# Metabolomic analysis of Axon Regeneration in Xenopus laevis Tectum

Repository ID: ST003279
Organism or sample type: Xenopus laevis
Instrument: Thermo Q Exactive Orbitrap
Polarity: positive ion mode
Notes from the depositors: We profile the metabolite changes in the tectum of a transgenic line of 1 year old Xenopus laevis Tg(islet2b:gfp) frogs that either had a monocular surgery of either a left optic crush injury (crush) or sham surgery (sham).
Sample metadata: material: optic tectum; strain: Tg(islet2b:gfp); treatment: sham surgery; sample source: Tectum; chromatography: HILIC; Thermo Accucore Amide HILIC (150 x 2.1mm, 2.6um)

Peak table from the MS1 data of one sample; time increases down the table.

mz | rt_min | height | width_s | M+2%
126.1276 | 1.86 | 1.1e5 | 6 | -
136.1118 | 1.86 | 1.1e5 | 5 | -
797.5426 | 1.86 | 1.1e5 | 6 | -
206.1017 | 1.86 | 1.1e5 | 5 | -
115.1229 | 1.86 | 1.1e5 | 4 | -
604.3516 | 1.86 | 1.1e5 | 4 | -
106.0653 | 1.86 | 1.1e5 | 6 | -
788.4694 | 1.86 | 1.1e5 | 4 | -
542.4246 | 1.86 | 1.1e5 | 4 | -
428.3359 | 1.86 | 1.1e5 | 4 | -
391.1923 | 1.86 | 1.0e5 | 5 | -
495.0886 | 1.86 | 1.0e5 | 4 | -
88.1124 | 1.97 | 6.7e5 | 4 | -
79.9901 | 1.97 | 3.4e5 | 4 | -
95.0606 | 1.97 | 2.9e5 | 4 | -
87.1001 | 1.97 | 2.1e5 | 4 | -
69.0453 | 1.97 | 1.3e5 | 4 | -
340.3198 | 1.98 | 1.3e5 | 5 | -
342.3355 | 2.14 | 1.2e6 | 4 | -
318.2911 | 2.14 | 1.1e6 | 4 | -
95.0606 | 2.14 | 1.1e6 | 4 | -
282.3146 | 2.14 | 9.4e5 | 4 | 22
233.2005 | 2.14 | 8.1e5 | 4 | -
87.1001 | 2.14 | 8.0e5 | 4 | -
139.1226 | 2.14 | 6.7e5 | 4 | -
111.0917 | 2.14 | 6.2e5 | 4 | -
100.1123 | 2.14 | 5.8e5 | 4 | -
69.0453 | 2.14 | 5.6e5 | 4 | -
305.1560 | 2.14 | 5.6e5 | 4 | -
81.0452 | 2.14 | 5.5e5 | 4 | -
261.1300 | 2.14 | 5.2e5 | 4 | -
87.0920 | 2.14 | 4.1e5 | 4 | -
203.1748 | 2.14 | 4.0e5 | 4 | -
340.3199 | 2.14 | 4.0e5 | 4 | -
318.2781 | 2.14 | 3.8e5 | 4 | -
103.0949 | 2.14 | 3.6e5 | 4 | -
368.3510 | 2.14 | 3.5e5 | 4 | -
365.1560 | 2.14 | 3.5e5 | 4 | -
321.1299 | 2.14 | 3.1e5 | 4 | -
84.0641 | 2.14 | 3.1e5 | 4 | -
587.2731 | 2.14 | 3.0e5 | 4 | -
132.1016 | 2.14 | 2.8e5 | 4 | -
106.0458 | 2.14 | 2.7e5 | 4 | -
312.2886 | 2.14 | 2.7e5 | 4 | -
453.2081 | 2.14 | 2.7e5 | 4 | -
102.0552 | 2.14 | 2.7e5 | 4 | -
409.1821 | 2.14 | 2.7e5 | 4 | -
553.3118 | 2.14 | 2.5e5 | 4 | -
277.1040 | 2.14 | 2.5e5 | 4 | -
116.1070 | 2.14 | 2.4e5 | 4 | -
366.2909 | 2.14 | 2.4e5 | 4 | -
296.2937 | 2.14 | 2.4e5 | 4 | -
421.3159 | 2.14 | 2.3e5 | 4 | -
597.3380 | 2.14 | 2.3e5 | 4 | -
631.2990 | 2.14 | 2.3e5 | 4 | -
270.2783 | 2.14 | 2.2e5 | 4 | -
277.1131 | 2.14 | 2.2e5 | 4 | -
393.2079 | 2.14 | 2.1e5 | 4 | -
464.3454 | 2.14 | 2.1e5 | 4 | -
463.3515 | 2.14 | 2.1e5 | 4 | -
97.0763 | 2.14 | 2.1e5 | 4 | -
153.1382 | 2.14 | 2.0e5 | 4 | -
675.3254 | 2.14 | 2.0e5 | 4 | -
155.1441 | 2.14 | 1.9e5 | 4 | -
509.2860 | 2.14 | 1.9e5 | 4 | -
493.3118 | 2.14 | 1.9e5 | 4 | -
338.2596 | 2.14 | 1.9e5 | 4 | -
641.3640 | 2.14 | 1.9e5 | 4 | -
497.2343 | 2.14 | 1.9e5 | 4 | -
372.2577 | 2.14 | 1.7e5 | 4 | -
393.2846 | 2.14 | 1.7e5 | 4 | -
331.2078 | 2.14 | 1.6e5 | 4 | -
543.2469 | 2.14 | 1.6e5 | 4 | -
527.2728 | 2.14 | 1.5e5 | 4 | -
656.3917 | 2.14 | 1.5e5 | 4 | -
119.1178 | 2.14 | 1.5e5 | 4 | -
489.3598 | 2.14 | 1.5e5 | 4 | -
537.3379 | 2.14 | 1.5e5 | 4 | -
449.2857 | 2.14 | 1.5e5 | 4 | -
483.2468 | 2.14 | 1.4e5 | 4 | -
437.2342 | 2.14 | 1.4e5 | 4 | -
506.3227 | 2.14 | 1.4e5 | 4 | -
685.3902 | 2.14 | 1.4e5 | 4 | -
356.3147 | 2.14 | 1.3e5 | 4 | -
581.3641 | 2.14 | 1.3e5 | 4 | -
440.4084 | 2.14 | 1.3e5 | 4 | -
121.9743 | 2.14 | 1.3e5 | 4 | -
541.2604 | 2.14 | 1.3e5 | 4 | -
330.3143 | 2.14 | 1.3e5 | 4 | -
709.4901 | 2.14 | 1.2e5 | 4 | -
370.3668 | 2.14 | 1.2e5 | 4 | -
585.2864 | 2.14 | 1.2e5 | 4 | -
160.1328 | 2.14 | 1.2e5 | 4 | -
700.4177 | 2.14 | 1.1e5 | 4 | -
438.3773 | 2.14 | 1.1e5 | 4 | -
589.2698 | 2.14 | 1.1e5 | 4 | -
481.2599 | 2.14 | 1.1e5 | 4 | -
414.3352 | 2.14 | 1.0e5 | 4 | -
272.2938 | 2.14 | 1.0e5 | 4 | -
228.2315 | 2.14 | 1.0e5 | 4 | -
526.4294 | 2.14 | 1.0e5 | 4 | -
188.1640 | 2.14 | 1.0e5 | 4 | -
284.3237 | 2.21 | 1.0e6 | 5 | -
147.1206 | 2.21 | 6.8e5 | 4 | -
685.3904 | 2.21 | 6.0e5 | 4 | -
119.0853 | 2.21 | 4.9e5 | 4 | -
114.1107 | 2.21 | 3.8e5 | 4 | -
254.2834 | 2.21 | 3.6e5 | 13 | -
146.9800 | 2.21 | 2.7e5 | 5 | -
276.2680 | 2.21 | 2.1e5 | 5 | -
398.2401 | 2.21 | 1.9e5 | 3 | -
569.3125 | 2.21 | 1.9e5 | 4 | -
230.2109 | 2.21 | 1.8e5 | 5 | -
271.2818 | 2.21 | 1.6e5 | 4 | -
183.1488 | 2.21 | 1.5e5 | 6 | -
569.3441 | 2.21 | 1.4e5 | 5 | -
600.4661 | 2.21 | 1.4e5 | 4 | -
212.2003 | 2.21 | 1.4e5 | 5 | -
117.1022 | 2.21 | 1.4e5 | 3 | -
613.3391 | 2.21 | 1.4e5 | 7 | -
473.3654 | 2.21 | 1.3e5 | 7 | -
547.3589 | 2.21 | 1.3e5 | 9 | -
477.3422 | 2.21 | 1.3e5 | 6 | -
326.2163 | 2.21 | 1.2e5 | 6 | -
721.3478 | 2.21 | 1.2e5 | 6 | -
586.4509 | 2.21 | 1.2e5 | 6 | -
297.2972 | 2.21 | 1.1e5 | 4 | -
141.1019 | 2.21 | 1.1e5 | 3 | -
104.1044 | 2.25 | 2.5e5 | 10 | -
251.1845 | 2.26 | 1.3e6 | 4 | -
564.3574 | 2.26 | 1.3e6 | 8 | -
284.3219 | 2.26 | 1.3e6 | 9 | -
460.2677 | 2.26 | 1.3e6 | 4 | -
271.2735 | 2.26 | 1.3e6 | 8 | -
478.2916 | 2.26 | 1.3e6 | 8 | 36
250.2005 | 2.26 | 1.2e6 | 4 | -
444.3306 | 2.26 | 1.2e6 | 8 | -
137.0585 | 2.26 | 1.2e6 | 4 | -
328.2319 | 2.26 | 1.2e6 | 8 | -
296.2423 | 2.26 | 1.2e6 | 4 | -
608.3832 | 2.26 | 1.1e6 | 7 | -
258.2784 | 2.26 | 1.1e6 | 8 | -
239.1481 | 2.26 | 1.0e6 | 4 | -
256.2626 | 2.26 | 1.0e6 | 8 | -
222.1693 | 2.26 | 1.0e6 | 4 | -
652.4094 | 2.26 | 9.5e5 | 7 | -
696.4354 | 2.26 | 9.4e5 | 8 | -
708.5095 | 2.26 | 9.1e5 | 4 | -
429.3713 | 2.26 | 8.5e5 | 4 | -
196.2054 | 2.26 | 8.4e5 | 8 | -
252.1434 | 2.26 | 7.6e5 | 4 | -
114.1277 | 2.26 | 7.4e5 | 7 | -
400.3045 | 2.26 | 7.4e5 | 8 | -
220.0897 | 2.26 | 6.9e5 | 9 | -
82.0530 | 2.26 | 6.8e5 | 4 | -
536.6112 | 2.26 | 6.8e5 | 4 | -
97.0399 | 2.26 | 6.7e5 | 4 | -
389.2560 | 2.26 | 6.6e5 | 8 | -
190.0857 | 2.26 | 6.6e5 | 5 | -
433.2823 | 2.26 | 6.5e5 | 7 | -
159.1124 | 2.26 | 6.3e5 | 12 | -
180.0875 | 2.26 | 6.2e5 | 7 | -
665.4643 | 2.26 | 6.0e5 | 8 | -
202.1796 | 2.26 | 5.9e5 | 8 | -
244.1900 | 2.26 | 5.9e5 | 9 | -
168.0651 | 2.26 | 5.4e5 | 5 | -
786.4738 | 2.26 | 5.1e5 | 9 | -
139.0499 | 2.26 | 5.0e5 | 10 | -
230.2472 | 2.26 | 4.6e5 | 10 | -
428.3358 | 2.26 | 4.5e5 | 12 | -
179.0633 | 2.26 | 4.5e5 | 7 | -
148.0964 | 2.26 | 4.5e5 | 10 | -
334.2860 | 2.26 | 4.4e5 | 9 | -
336.2734 | 2.26 | 4.3e5 | 8 | -
452.3204 | 2.26 | 4.1e5 | 10 | -
336.3098 | 2.26 | 4.0e5 | 13 | -
173.0780 | 2.26 | 3.8e5 | 10 | -
277.0767 | 2.26 | 3.7e5 | 9 | -
228.2315 | 2.26 | 3.6e5 | 15 | -
155.1174 | 2.26 | 3.6e5 | 8 | -
382.3667 | 2.26 | 3.4e5 | 8 | -
468.3881 | 2.26 | 3.4e5 | 8 | -
424.3616 | 2.26 | 3.2e5 | 8 | -
106.0864 | 2.26 | 3.2e5 | 6 | -
287.3402 | 2.26 | 3.0e5 | 5 | -
91.0536 | 2.26 | 3.0e5 | 9 | -
322.1340 | 2.26 | 3.0e5 | 13 | -
286.2731 | 2.26 | 2.5e5 | 10 | -
753.5161 | 2.26 | 2.4e5 | 4 | -
114.0662 | 2.26 | 2.4e5 | 4 | -
155.1539 | 2.26 | 2.3e5 | 9 | -
87.7141 | 2.26 | 2.3e5 | 6 | -
122.0810 | 2.26 | 2.3e5 | 6 | -
190.1069 | 2.26 | 2.2e5 | 13 | -
570.4557 | 2.26 | 2.1e5 | 9 | -
134.0961 | 2.26 | 2.1e5 | 12 | -
326.2525 | 2.26 | 2.1e5 | 4 | -
380.3358 | 2.26 | 2.1e5 | 9 | -
673.3388 | 2.26 | 2.0e5 | 10 | -
422.3190 | 2.26 | 1.8e5 | 5 | -
140.0678 | 2.26 | 1.8e5 | 9 | -
525.3180 | 2.26 | 1.7e5 | 8 | -
286.3306 | 2.26 | 1.7e5 | 6 | -
438.5019 | 2.26 | 1.6e5 | 9 | -
504.3361 | 2.26 | 1.6e5 | 8 | -
277.1041 | 2.30 | 6.6e5 | 7 | -
144.9818 | 2.30 | 6.5e5 | 7 | -
155.1441 | 2.30 | 6.4e5 | 6 | -
215.1248 | 2.30 | 5.9e5 | 9 | -
434.2654 | 2.30 | 5.3e5 | 8 | -
313.1975 | 2.30 | 5.3e5 | 7 | -
440.4083 | 2.30 | 5.1e5 | 10 | -
173.1069 | 2.30 | 4.9e5 | 9 | -
160.1328 | 2.30 | 4.6e5 | 6 | -
462.2966 | 2.30 | 4.0e5 | 12 | -
272.2938 | 2.30 | 3.6e5 | 9 | -
495.0890 | 2.30 | 3.6e5 | 8 | -
449.3471 | 2.30 | 2.8e5 | 10 | -
280.1899 | 2.30 | 2.5e5 | 12 | -
405.2598 | 2.30 | 2.5e5 | 9 | -
307.0918 | 2.30 | 2.0e5 | 8 | -
480.5486 | 2.30 | 1.7e5 | 7 | -
272.1849 | 2.30 | 1.7e5 | 7 | -
698.4220 | 2.31 | 1.3e6 | 7 | 32
349.1821 | 2.31 | 1.3e6 | 4 | -
631.2992 | 2.31 | 1.3e6 | 4 | 27
374.3405 | 2.31 | 1.3e6 | 8 | -
132.1017 | 2.31 | 1.2e6 | 4 | -
312.3614 | 2.31 | 1.2e6 | 9 | -
553.3120 | 2.31 | 1.2e6 | 4 | -
321.1299 | 2.31 | 1.2e6 | 4 | -
340.3927 | 2.31 | 1.2e6 | 5 | -
708.4872 | 2.31 | 1.1e6 | 6 | -
348.3250 | 2.31 | 1.1e6 | 8 | -
366.2910 | 2.31 | 1.1e6 | 7 | 32
312.2886 | 2.31 | 1.1e6 | 7 | -
91.0544 | 2.31 | 1.0e6 | 5 | -
132.0029 | 2.31 | 9.9e5 | 5 | -
182.1899 | 2.31 | 9.7e5 | 8 | -
296.2938 | 2.31 | 9.7e5 | 4 | -
277.1132 | 2.31 | 9.7e5 | 6 | -
414.1464 | 2.31 | 9.7e5 | 8 | -
285.3271 | 2.31 | 9.7e5 | 6 | -
675.3250 | 2.31 | 9.6e5 | 4 | -
493.3120 | 2.31 | 9.6e5 | 4 | -
641.3643 | 2.31 | 9.5e5 | 4 | -
270.3146 | 2.31 | 9.3e5 | 8 | -
336.2361 | 2.31 | 9.2e5 | 8 | -
453.2082 | 2.31 | 9.2e5 | 4 | -
116.1070 | 2.31 | 9.1e5 | 6 | -
121.0162 | 2.31 | 8.8e5 | 3 | -
393.2081 | 2.31 | 8.5e5 | 4 | -
338.2597 | 2.31 | 8.4e5 | 7 | -
153.1382 | 2.31 | 8.3e5 | 5 | -
195.1487 | 2.31 | 8.3e5 | 5 | -
742.4480 | 2.31 | 8.2e5 | 6 | -
421.3159 | 2.31 | 8.2e5 | 9 | -
270.2784 | 2.31 | 8.2e5 | 12 | -
242.2834 | 2.31 | 8.1e5 | 8 | -
543.2468 | 2.31 | 8.1e5 | 4 | -
509.2861 | 2.31 | 8.0e5 | 4 | -
121.9743 | 2.31 | 7.9e5 | 5 | -
97.0763 | 2.31 | 7.9e5 | 4 | -
345.2300 | 2.31 | 7.8e5 | 8 | -
587.2730 | 2.31 | 7.8e5 | 4 | -
685.3904 | 2.31 | 7.8e5 | 4 | -
356.3149 | 2.31 | 7.4e5 | 6 | -
719.3514 | 2.31 | 7.2e5 | 4 | -
497.2343 | 2.31 | 6.6e5 | 4 | -
437.2344 | 2.31 | 6.5e5 | 4 | -
472.3619 | 2.31 | 6.4e5 | 7 | -
541.2604 | 2.31 | 6.4e5 | 4 | -
331.2081 | 2.31 | 6.3e5 | 4 | -
316.3201 | 2.31 | 6.1e5 | 5 | -
127.1228 | 2.31 | 6.1e5 | 8 | -
537.3379 | 2.31 | 5.8e5 | 4 | -
330.3145 | 2.31 | 5.8e5 | 5 | -
119.0852 | 2.31 | 5.7e5 | 6 | -
371.0910 | 2.31 | 5.7e5 | 4 | -
393.2848 | 2.31 | 5.7e5 | 8 | -
506.3228 | 2.31 | 5.7e5 | 7 | -
477.3083 | 2.31 | 5.6e5 | 7 | -
372.2579 | 2.31 | 5.4e5 | 8 | -
81.9883 | 2.31 | 5.3e5 | 6 | -
370.3667 | 2.31 | 5.1e5 | 9 | -
527.2729 | 2.31 | 5.1e5 | 4 | -
752.5135 | 2.31 | 5.0e5 | 9 | -
115.1230 | 2.31 | 5.0e5 | 7 | -
71.0820 | 2.31 | 4.9e5 | 8 | -
158.1535 | 2.31 | 4.7e5 | 8 | -
414.3354 | 2.31 | 4.7e5 | 12 | -
483.1639 | 2.31 | 4.7e5 | 9 | -
482.4035 | 2.31 | 4.6e5 | 7 | -
585.2864 | 2.31 | 4.6e5 | 7 | -
119.1178 | 2.31 | 4.6e5 | 8 | -
359.2212 | 2.31 | 4.6e5 | 7 | -
172.1691 | 2.31 | 4.5e5 | 9 | -
516.3882 | 2.31 | 4.5e5 | 7 | -
449.2858 | 2.31 | 4.4e5 | 6 | -
390.3353 | 2.31 | 4.4e5 | 9 | -
521.3347 | 2.31 | 4.3e5 | 8 | -
174.1484 | 2.31 | 4.2e5 | 6 | -
581.3640 | 2.31 | 4.2e5 | 4 | -
465.2598 | 2.31 | 4.1e5 | 13 | -
129.1384 | 2.31 | 4.1e5 | 12 | -
483.2469 | 2.31 | 4.1e5 | 6 | -
571.2988 | 2.31 | 4.1e5 | 4 | -
615.3253 | 2.31 | 4.0e5 | 4 | -
565.3607 | 2.31 | 4.0e5 | 9 | -
328.3198 | 2.31 | 3.9e5 | 10 | -
445.3339 | 2.31 | 3.9e5 | 8 | -
387.0859 | 2.31 | 3.9e5 | 7 | -
394.3515 | 2.31 | 3.8e5 | 7 | -
279.0832 | 2.31 | 3.8e5 | 7 | -
193.1331 | 2.31 | 3.7e5 | 10 | -
286.3096 | 2.31 | 3.7e5 | 9 | -
499.2207 | 2.31 | 3.6e5 | 9 | -
438.3775 | 2.31 | 3.6e5 | 6 | -
796.5391 | 2.31 | 3.6e5 | 8 | -
280.2991 | 2.31 | 3.5e5 | 12 | -
188.1640 | 2.31 | 3.5e5 | 13 | -
193.1808 | 2.31 | 3.4e5 | 3 | -
740.4332 | 2.31 | 3.4e5 | 8 | -
481.2603 | 2.31 | 3.4e5 | 9 | -
362.2466 | 2.31 | 3.4e5 | 7 | -
340.2570 | 2.31 | 3.4e5 | 8 | -
376.3562 | 2.31 | 3.4e5 | 8 | -
740.4610 | 2.31 | 3.3e5 | 6 | -
272.2768 | 2.31 | 3.2e5 | 9 | -
625.3901 | 2.31 | 3.1e5 | 5 | -
283.1743 | 2.31 | 3.0e5 | 5 | -
589.2697 | 2.31 | 3.0e5 | 4 | -
416.2840 | 2.31 | 2.9e5 | 7 | -
110.0714 | 2.31 | 2.9e5 | 6 | -
281.0993 | 2.31 | 2.8e5 | 12 | -
342.1008 | 2.31 | 2.8e5 | 5 | -
172.9793 | 2.31 | 2.8e5 | 4 | -
340.3563 | 2.31 | 2.8e5 | 12 | -
512.4141 | 2.31 | 2.8e5 | 9 | -
399.2492 | 2.31 | 2.8e5 | 8 | -
242.2470 | 2.31 | 2.8e5 | 7 | -
122.0963 | 2.31 | 2.8e5 | 6 | -
148.9930 | 2.31 | 2.8e5 | 7 | -
362.3041 | 2.31 | 2.7e5 | 8 | -
90.0917 | 2.31 | 2.6e5 | 8 | -
526.4297 | 2.31 | 2.6e5 | 9 | -
200.2004 | 2.31 | 2.5e5 | 6 | -
200.2367 | 2.31 | 2.5e5 | 7 | -
276.2678 | 2.31 | 2.5e5 | 4 | -
550.2642 | 2.31 | 2.5e5 | 9 | -
146.9799 | 2.31 | 2.5e5 | 8 | -
405.0520 | 2.31 | 2.5e5 | 5 | -
556.4400 | 2.31 | 2.4e5 | 6 | -
525.2865 | 2.31 | 2.4e5 | 5 | -
396.4551 | 2.31 | 2.4e5 | 8 | -
798.5045 | 2.31 | 2.4e5 | 9 | -
214.2160 | 2.31 | 2.4e5 | 9 | -
186.1847 | 2.31 | 2.4e5 | 13 | -
550.6264 | 2.31 | 2.3e5 | 8 | -
291.2155 | 2.31 | 2.2e5 | 9 | -
425.2858 | 2.31 | 2.2e5 | 15 | -
468.4396 | 2.31 | 2.1e5 | 9 | -
614.4814 | 2.31 | 2.1e5 | 6 | -
550.3490 | 2.31 | 2.1e5 | 14 | -
460.3099 | 2.31 | 2.1e5 | 5 | -
286.2927 | 2.31 | 2.1e5 | 10 | -
461.2711 | 2.31 | 2.1e5 | 12 | -
789.4501 | 2.31 | 2.0e5 | 8 | -
129.1020 | 2.31 | 2.0e5 | 8 | -
410.3463 | 2.31 | 1.9e5 | 9 | -
309.2456 | 2.31 | 1.9e5 | 7 | -
145.1331 | 2.31 | 1.9e5 | 6 | -
659.3510 | 2.31 | 1.9e5 | 6 | -
787.4768 | 2.31 | 1.9e5 | 8 | -
394.3223 | 2.31 | 1.9e5 | 12 | -
414.2139 | 2.31 | 1.8e5 | 6 | -
150.1274 | 2.31 | 1.6e5 | 8 | -
337.2452 | 2.35 | 1.0e6 | 9 | -
337.1452 | 2.35 | 9.1e5 | 9 | -
300.2887 | 2.35 | 8.4e5 | 9 | 83
250.2005 | 2.35 | 8.2e5 | 4 | -
354.4082 | 2.35 | 7.4e5 | 10 | -
272.2575 | 2.35 | 6.3e5 | 4 | -
330.2264 | 2.35 | 5.4e5 | 4 | -
372.2420 | 2.35 | 4.6e5 | 13 | -
166.0719 | 2.35 | 3.3e5 | 5 | -
360.2367 | 2.35 | 3.1e5 | 12 | -
210.1329 | 2.35 | 2.7e5 | 4 | -
123.0551 | 2.35 | 2.3e5 | 7 | -
144.1379 | 2.35 | 2.2e5 | 13 | -
452.5175 | 2.35 | 2.0e5 | 13 | -
255.1559 | 2.35 | 1.9e5 | 4 | -
167.0923 | 2.35 | 1.8e5 | 5 | -
369.3502 | 2.35 | 1.6e5 | 4 | -
375.1952 | 2.35 | 1.4e5 | 9 | -
156.0417 | 2.35 | 1.4e5 | 10 | -
594.3745 | 2.35 | 1.3e5 | 8 | -
87.7156 | 2.35 | 1.1e5 | 6 | -
79.9901 | 2.42 | 4.1e5 | 8 | -
102.0551 | 2.47 | 2.1e5 | 7 | -
